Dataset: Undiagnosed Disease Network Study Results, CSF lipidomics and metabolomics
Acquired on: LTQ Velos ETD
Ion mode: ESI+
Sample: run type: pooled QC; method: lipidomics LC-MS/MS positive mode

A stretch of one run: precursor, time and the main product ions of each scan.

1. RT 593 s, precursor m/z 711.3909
(369.1835 1.000), (447.1723 0.297), (621.3221 0.042), (653.3365 0.050)

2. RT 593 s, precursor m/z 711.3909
(369.1764 0.146), (652.5051 0.080), (653.3574 1.000), (693.2234 0.045)

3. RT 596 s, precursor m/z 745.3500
(687.3148 1.000), (727.5390 0.127), (728.6325 0.111)

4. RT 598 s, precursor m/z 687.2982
(198.9928 0.190), (331.0869 0.240), (387.1500 0.658), (519.1113 0.146), (575.1743 0.776), (631.2369 1.000), (687.3000 0.228)

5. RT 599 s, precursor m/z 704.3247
(569.1567 0.079), (648.2703 0.068), (687.2673 1.000), (695.3209 0.978), (696.0840 0.277)

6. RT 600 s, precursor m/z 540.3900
(104.1071 0.428), (105.1104 0.112), (184.0738 1.000), (185.0774 0.371), (186.0782 0.240), (326.0682 0.086), (522.3845 0.117), (540.3954 0.252)

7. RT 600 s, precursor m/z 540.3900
(184.0481 0.228), (185.0676 0.091), (186.0488 0.046), (521.4334 0.401), (522.3853 1.000), (523.3528 0.044)

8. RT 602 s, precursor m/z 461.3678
(162.1110 0.186), (163.1172 0.625), (191.1123 0.076), (204.0996 0.057), (205.1057 1.000), (206.1118 0.948), (223.1387 0.593), (400.3412 0.050), (401.3477 0.201)

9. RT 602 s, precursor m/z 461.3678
(205.0984 0.212), (206.0868 0.165), (223.1075 1.000), (400.3267 0.072), (401.3339 0.187), (428.3496 0.261), (429.3211 0.709), (442.3940 0.115), (443.3827 0.179)

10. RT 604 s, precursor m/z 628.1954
(207.0418 0.070), (222.9645 0.507), (225.1802 0.043), (241.1497 0.103), (296.9093 0.067), (355.0575 0.117), (371.0737 1.000), (411.2568 0.050), (445.1429 0.360), (565.3389 0.051), (568.4062 0.089), (570.1735 0.093), (576.9005 0.045), (592.4758 0.074), (593.2067 0.360), (602.5864 0.042), (609.6061 0.079), (610.3724 0.147), (611.4286 0.176)

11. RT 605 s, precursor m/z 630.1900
(223.1102 0.615), (224.1676 0.336), (225.0334 0.169), (241.1562 0.223), (371.1349 1.000), (372.3653 0.342), (373.1537 0.986), (391.1779 0.157), (446.0703 0.203), (447.1403 0.412), (511.7827 0.129), (567.3923 0.151), (570.3547 0.624), (572.1336 0.141), (573.0148 0.128), (585.1422 0.120), (586.4247 0.147), (593.4834 0.155), (595.1285 0.952), (598.5577 0.176), (612.5020 0.302), (613.4525 0.721)

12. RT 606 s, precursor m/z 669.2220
(301.2083 0.059), (337.1197 0.069), (395.4791 0.052), (539.4535 0.053), (553.1117 0.096), (557.4170 0.079), (569.1179 0.069), (581.4279 0.070), (582.4116 0.180), (583.9956 0.070), (585.1674 0.095), (587.2286 0.071), (606.2466 0.060), (609.2493 0.301), (611.3951 0.154), (613.3716 1.000), (625.3835 0.076), (633.4639 0.080), (634.4362 0.058), (651.2006 0.237), (652.0864 0.097), (661.6310 0.061)

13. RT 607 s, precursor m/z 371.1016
(149.0452 0.094), (266.9996 0.635), (268.9795 0.041), (281.0518 0.107), (285.0104 1.000), (299.0616 0.052), (355.0706 0.834)

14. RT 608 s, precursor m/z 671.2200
(335.1015 0.351), (356.1739 0.271), (375.3535 0.289), (407.9396 0.367), (411.2680 0.604), (490.3475 0.417), (523.1912 0.527), (538.4993 0.269), (541.2523 0.358), (551.5413 0.325), (563.1312 0.453), (586.3136 0.464), (593.5710 0.398), (597.4699 0.450), (611.4255 0.532), (613.4893 0.633), (614.2072 0.446), (615.3336 0.361), (639.5498 0.317), (653.0181 1.000), (653.6295 0.416), (654.4877 0.464)

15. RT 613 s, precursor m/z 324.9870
(109.1367 0.069), (113.0605 0.055), (114.1066 0.375), (123.0832 0.075), (127.1713 0.071), (139.0816 0.101), (151.0367 0.060), (165.1605 0.066), (167.1235 0.061), (181.1735 0.103), (207.2083 0.060), (237.2498 0.092), (247.1904 0.064), (251.3063 0.080), (255.2460 0.064), (265.0217 0.294), (267.1563 0.187), (283.0976 0.085), (289.3244 0.090), (297.3501 0.103), (306.3301 0.221), (307.2488 1.000)

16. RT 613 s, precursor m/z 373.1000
(266.9994 0.120), (267.9996 0.068), (268.9966 0.526), (283.0497 0.101), (285.0106 0.194), (286.0111 0.140), (287.0077 0.924), (341.0356 0.050), (357.0687 1.000)

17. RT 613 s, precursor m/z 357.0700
(266.9996 0.157), (267.9998 0.254), (268.9966 0.335), (285.0105 0.265), (286.0105 0.432), (287.0074 0.521), (341.0359 0.025), (357.0685 1.000)

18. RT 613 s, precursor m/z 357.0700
(266.9915 0.356), (267.9834 0.672), (268.9725 1.000), (270.8844 0.075), (284.9081 0.123), (285.9580 0.126), (286.9687 0.263), (339.3057 0.064), (340.1919 0.052), (341.1197 0.093)

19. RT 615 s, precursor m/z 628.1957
(207.0823 0.066), (208.8933 0.050), (223.0901 0.624), (241.1652 0.144), (281.0355 0.048), (355.1629 0.061), (371.0375 1.000), (371.8318 0.091), (389.0363 0.129), (445.1164 0.385), (591.8363 0.055), (593.1444 0.490), (610.0407 0.168), (610.9949 0.086), (611.6445 0.084)

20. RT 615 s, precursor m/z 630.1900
(149.0470 0.089), (207.0527 0.137), (211.1080 0.100), (223.2025 0.263), (224.0465 0.285), (225.0753 0.239), (241.1158 0.097), (355.1187 0.167), (357.2751 0.441), (372.1219 0.165), (373.1465 0.780), (430.4337 0.126), (445.1934 0.167), (445.8957 0.136), (447.1428 0.094), (529.9302 0.122), (584.5507 0.115), (593.6694 0.175), (595.0500 1.000), (611.3145 0.283), (612.9734 0.554), (613.7255 0.169)

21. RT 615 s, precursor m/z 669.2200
(278.9856 0.351), (317.3605 0.329), (518.8777 0.605), (521.1917 0.216), (547.3923 0.267), (565.2218 0.272), (574.2758 0.205), (580.4346 0.195), (582.5586 0.578), (584.4500 0.481), (585.1429 0.576), (587.5485 0.206), (605.1483 0.197), (609.5877 0.217), (611.3325 0.491), (613.4305 1.000), (632.3879 0.191), (633.3600 0.433), (650.8404 0.367), (651.7637 0.336), (652.6944 0.248), (660.0316 0.219)

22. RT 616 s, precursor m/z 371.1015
(149.0451 0.068), (266.9995 0.654), (281.0516 0.104), (285.0102 1.000), (299.0624 0.054), (355.0705 0.807)

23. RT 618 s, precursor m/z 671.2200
(357.2641 0.265), (365.0448 0.378), (369.1237 0.240), (371.3648 0.334), (383.1865 0.705), (395.1200 0.255), (409.4871 0.325), (449.1551 0.318), (523.5480 0.223), (531.2000 0.279), (569.7082 0.230), (585.9767 0.440), (586.9555 0.352), (611.3727 0.348), (613.1954 0.913), (613.9118 0.271), (627.3771 0.808), (629.7117 0.296), (634.1171 0.241), (635.5076 0.357), (653.3939 1.000), (654.4929 0.764)

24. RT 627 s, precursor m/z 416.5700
(115.0868 0.061), (116.0930 1.000)

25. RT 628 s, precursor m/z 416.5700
(116.0750 1.000), (399.2480 0.079)

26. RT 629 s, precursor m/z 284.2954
(111.1490 0.016), (112.1431 0.013), (134.0403 0.021), (153.1836 0.016), (177.1915 0.017), (197.1119 0.014), (199.7845 0.014), (211.1177 0.019), (228.1375 0.024), (229.2154 0.019), (234.7607 0.017), (238.2349 0.024), (239.2640 0.024), (241.1451 0.025), (248.2345 0.033), (249.2730 0.049), (252.2898 0.014), (256.2943 0.015), (257.2933 0.013), (266.1746 0.221), (267.2047 0.229), (284.2986 1.000)

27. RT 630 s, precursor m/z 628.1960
(184.1212 0.131), (341.1994 0.066), (371.1633 0.118), (381.9889 0.067), (383.3879 0.199), (411.4683 0.074), (415.3329 0.301), (498.4471 0.109), (522.4661 0.078), (540.3618 0.122), (541.5892 0.067), (543.2266 0.191), (552.0391 0.068), (565.1827 0.103), (568.0759 0.213), (570.1697 0.212), (592.3499 0.078), (593.3456 0.142), (609.7330 0.071), (610.4579 1.000), (611.4709 0.953), (613.5016 0.068)

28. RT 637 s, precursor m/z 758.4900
(281.0150 0.196), (374.2333 0.308), (503.0281 0.265), (505.2515 1.000), (673.2988 0.120), (677.1425 0.229), (681.4922 0.109), (682.5493 0.106), (698.2028 0.126), (699.3752 0.137), (700.5772 0.115), (701.4589 0.338), (702.4700 0.218), (709.2211 0.552), (714.0546 0.145), (723.2906 0.266), (725.5067 0.110), (726.5144 0.425), (739.8442 0.131), (740.8795 0.353), (741.6471 0.360), (758.4977 0.948)

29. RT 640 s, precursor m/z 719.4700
(135.0807 0.061), (184.0735 0.576), (191.1433 0.347), (192.1468 0.265), (193.1492 0.051), (254.2485 0.073), (255.2511 0.064), (551.1758 0.142), (607.2375 1.000), (663.2995 0.246)

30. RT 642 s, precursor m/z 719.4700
(645.4573 0.059), (646.3585 0.168), (663.2953 0.278), (702.3425 1.000)

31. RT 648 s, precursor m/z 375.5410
(90.1263 1.000), (99.1137 0.153), (109.1024 0.176), (110.1475 0.133), (164.9218 0.191), (212.8119 0.154), (263.0431 0.231), (319.1112 0.385)

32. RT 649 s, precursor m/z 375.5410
(137.0076 0.136), (151.1694 0.133), (213.1516 0.150), (218.9044 0.157), (253.1330 0.148), (287.0752 0.133), (291.0258 0.192), (313.2425 0.225), (315.2171 0.609), (316.3400 0.219), (317.1582 0.221), (318.9658 1.000), (320.0569 0.210), (333.3881 0.205), (339.2667 0.238), (340.1171 0.419), (343.0697 0.294), (344.1424 0.413), (347.3066 0.196), (356.8231 0.801), (358.1789 0.668), (359.2074 0.229)

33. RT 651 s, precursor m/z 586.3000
(326.0579 0.041), (327.0507 0.064), (342.0811 0.299), (343.0843 0.396), (344.0778 0.540), (553.2835 0.911), (554.2777 1.000), (586.3044 0.953)

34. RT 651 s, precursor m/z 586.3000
(344.0999 0.034), (358.4292 0.013), (376.1127 0.017), (553.3165 0.134), (554.3058 0.303), (555.2712 0.058), (586.3049 1.000)

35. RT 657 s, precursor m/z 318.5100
(94.1313 0.125), (111.1374 1.000), (159.1544 0.193), (160.2081 0.048), (284.7737 0.062), (287.7221 0.046)

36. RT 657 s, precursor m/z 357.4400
(356.3521 0.012), (356.4333 0.125), (357.0635 0.007), (357.1480 0.078), (357.3083 0.005), (357.3483 0.006), (357.4393 1.000)

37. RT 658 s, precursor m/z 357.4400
(209.1357 0.159), (267.1612 0.111), (269.0727 0.309), (282.0268 0.209), (283.2605 0.156), (297.2669 0.132), (298.9747 0.179), (301.2169 0.100), (310.3572 0.180), (311.3663 0.528), (321.3086 0.125), (322.1438 0.198), (325.3513 0.122), (339.1802 1.000), (340.1353 0.280), (341.0933 0.113)

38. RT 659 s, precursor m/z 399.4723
(146.1391 0.044), (199.0432 0.118), (255.3095 0.088), (267.2888 0.041), (299.1501 1.000), (300.2521 0.042), (311.2012 0.075), (339.0875 0.059), (341.2848 0.062), (353.3253 0.044), (358.3981 0.536), (381.2201 0.213), (382.2845 0.052)

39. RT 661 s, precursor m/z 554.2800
(205.0346 0.054), (324.0709 0.241), (325.0742 0.352), (326.0681 1.000)

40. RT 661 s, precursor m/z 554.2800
(324.1464 0.323), (325.1548 0.484), (326.0210 1.000)

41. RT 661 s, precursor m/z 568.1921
(149.0451 0.119), (223.0639 0.290), (225.0439 0.077), (237.0798 0.770), (266.9997 0.117), (281.0518 0.592), (285.0115 0.145), (297.0815 0.048), (299.0624 0.303), (326.0654 0.042), (326.9623 0.085), (341.0189 0.092), (355.0702 1.000), (359.0286 0.056), (371.1042 0.061), (415.0385 0.120)

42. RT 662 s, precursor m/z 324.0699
(203.0897 1.000), (296.0202 0.050), (297.0913 0.131), (305.2633 0.042)

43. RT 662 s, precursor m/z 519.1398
(147.0659 0.206), (149.0452 0.508), (167.0561 0.050), (207.0333 0.041), (221.0850 0.124), (223.0627 0.090), (225.0444 0.047), (281.0520 1.000), (299.0620 0.602), (326.9653 0.189), (341.0193 0.133), (344.9773 0.165), (359.0286 0.081), (415.0387 0.197)

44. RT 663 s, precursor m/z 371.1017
(149.0451 0.055), (266.9996 0.626), (268.9792 0.042), (281.0518 0.109), (285.0104 1.000), (299.0626 0.055), (355.0706 0.811)

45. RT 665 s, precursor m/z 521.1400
(281.0584 0.178), (282.0326 0.074), (283.1211 0.295), (298.9665 0.054), (301.0890 0.068), (505.1001 1.000)

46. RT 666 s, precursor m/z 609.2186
(177.1468 0.135), (223.1557 0.082), (289.9055 0.142), (323.3168 0.798), (324.2430 1.000), (325.2669 0.280), (357.1189 0.080), (377.3370 0.125), (459.4260 0.092), (533.4969 0.079), (535.3859 0.132), (541.3090 0.083), (549.0084 0.247), (549.8080 0.095), (551.3488 0.257), (552.4083 0.084), (570.9683 0.126), (573.3486 0.080), (590.5326 0.105), (591.5309 0.642), (592.5016 0.223), (593.3728 0.095)

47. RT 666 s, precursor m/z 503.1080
(147.0660 0.308), (149.0452 0.914), (167.0559 0.089), (221.0849 0.259), (239.0958 0.064), (281.0519 1.000), (299.0624 0.546), (326.9666 0.300), (341.0186 0.240), (344.9771 0.352), (359.0298 0.138), (415.0378 0.473)

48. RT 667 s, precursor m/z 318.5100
(93.0508 0.044), (95.1022 0.914), (111.1078 1.000), (121.1487 0.058), (133.1255 0.042), (133.9119 0.059), (143.1523 0.188), (157.0815 0.070), (242.9276 0.067), (254.2197 0.061), (301.3392 0.056), (315.3355 0.140)

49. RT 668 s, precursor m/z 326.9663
(168.0687 0.015), (178.0237 0.037), (205.0345 0.221), (206.0384 0.024), (215.0710 0.017), (289.1015 0.014), (298.0485 0.031), (299.0563 0.051), (300.0607 0.011), (306.0615 0.009), (326.9658 1.000)

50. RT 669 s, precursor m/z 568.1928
(149.0444 0.174), (166.1915 0.053), (172.0399 0.052), (213.1458 0.053), (223.0641 0.404), (225.0472 0.061), (226.1134 0.050), (236.7832 0.056), (237.0799 0.715), (267.0001 0.109), (267.2314 0.049), (281.0522 0.717), (285.0089 0.180), (299.0618 0.281), (337.1432 0.053), (341.0194 0.139), (355.0703 1.000), (371.1053 0.065), (377.9825 0.049), (415.0420 0.114), (441.8798 0.063)

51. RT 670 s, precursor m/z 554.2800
(205.0345 0.052), (324.0706 0.229), (325.0739 0.334), (326.0679 1.000)

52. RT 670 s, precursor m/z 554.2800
(324.0966 0.172), (325.1325 0.283), (326.0466 1.000)

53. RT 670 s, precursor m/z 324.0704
(114.1321 0.060), (203.0426 1.000), (204.2249 0.065), (297.0287 0.181), (306.3015 0.132)

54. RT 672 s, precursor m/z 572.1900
(373.1585 0.113), (374.2140 0.060), (375.1054 0.129), (521.1830 0.045), (522.1907 0.072), (523.1284 1.000), (555.2430 0.058)

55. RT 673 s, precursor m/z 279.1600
(149.0236 1.000), (279.1564 0.068)

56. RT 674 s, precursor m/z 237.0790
(104.0520 0.418), (105.0864 0.107), (109.1247 0.066), (123.1642 0.056), (177.1865 0.168), (179.2114 0.123), (191.2220 0.062), (195.0013 0.129), (209.1136 0.041), (219.1569 1.000)

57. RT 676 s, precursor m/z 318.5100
(99.0923 0.174), (122.1289 0.183), (124.1025 0.130), (138.1612 0.200), (153.1924 0.376), (154.8944 0.187), (157.1912 0.167), (172.1778 0.297), (217.2560 0.198), (229.1539 0.129), (239.2891 1.000), (256.0056 0.615), (279.1456 0.141), (300.2585 0.398), (301.1945 0.670), (302.6697 0.122)

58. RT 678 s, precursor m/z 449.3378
(165.0915 0.068), (168.9499 0.098), (181.1660 0.127), (243.0192 0.062), (271.0908 0.055), (291.2011 0.129), (295.2323 0.077), (309.1706 0.087), (364.4178 0.106), (389.3185 0.272), (391.2510 0.125), (393.1859 0.081), (403.3214 0.077), (404.6702 0.071), (407.3422 0.129), (410.7033 0.068), (413.3083 0.083), (421.4835 0.057), (431.2473 0.544), (432.1834 0.074), (432.9860 0.077), (449.3428 1.000)

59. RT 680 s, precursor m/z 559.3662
(129.9194 0.051), (166.1063 0.053), (308.1628 0.051), (352.9333 0.045), (408.0836 0.059), (422.3320 0.045), (503.2143 1.000)

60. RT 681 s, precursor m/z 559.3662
(225.1001 0.043), (371.2817 0.051), (372.1378 0.058), (373.1674 0.043), (374.2080 0.086), (413.0500 0.042), (429.3140 0.050), (442.3589 0.052), (471.2877 0.046), (474.5265 0.046), (485.3478 0.116), (499.3423 0.138), (501.3954 0.099), (503.2653 1.000), (523.1575 0.087), (540.5011 0.168), (541.4222 0.501), (542.4020 0.156), (559.3674 0.629)

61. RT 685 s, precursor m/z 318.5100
(92.1233 0.048), (95.1136 1.000), (153.1808 0.067), (155.1720 0.052), (222.7505 0.066), (237.2773 0.056), (258.1413 0.045), (289.0876 0.047)

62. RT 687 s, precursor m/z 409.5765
(108.1104 0.058), (109.0695 1.000), (391.3555 0.117)

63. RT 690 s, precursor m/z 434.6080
(134.1339 1.000)
